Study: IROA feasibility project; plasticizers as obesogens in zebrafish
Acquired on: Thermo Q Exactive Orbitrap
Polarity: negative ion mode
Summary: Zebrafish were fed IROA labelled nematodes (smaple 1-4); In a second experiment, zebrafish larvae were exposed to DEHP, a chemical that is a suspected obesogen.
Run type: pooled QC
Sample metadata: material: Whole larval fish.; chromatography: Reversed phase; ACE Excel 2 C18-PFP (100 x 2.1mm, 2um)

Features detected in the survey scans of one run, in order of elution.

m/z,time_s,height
71.049,581,1.5e5
289.145,581,9.7e4
87.008,581,7.7e4
375.097,581,4.4e5
381.115,581,3.5e5
781.399,581,7.7e4
383.152,582,6.3e4
199.097,582,3.8e5
85.004,582,1.6e5
267.085,582,7.5e4
112.999,582,7.4e4
427.230,582,6.9e4
449.101,582,6.6e4
245.537,582,2.1e5
167.129,582,1.8e5
215.039,582,1.7e5
244.735,582,1.6e5
227.089,582,1.5e5
237.113,582,1.4e5
330.116,582,1.0e5
464.302,582,9.8e4
411.185,582,1.5e5
187.097,583,4.5e5
385.169,583,2.5e5
356.116,583,1.2e5
145.052,583,1.0e5
229.016,583,7.1e4
357.101,583,9.2e4
443.084,583,7.8e4
211.098,583,1.8e5
259.155,584,8.0e4
273.170,584,2.2e5
257.139,584,1.2e5
193.090,584,2.4e5
243.033,584,7.3e4
153.076,584,5.1e5
141.092,584,1.4e5
413.201,584,1.2e5
89.024,584,1.2e5
330.192,584,7.0e4
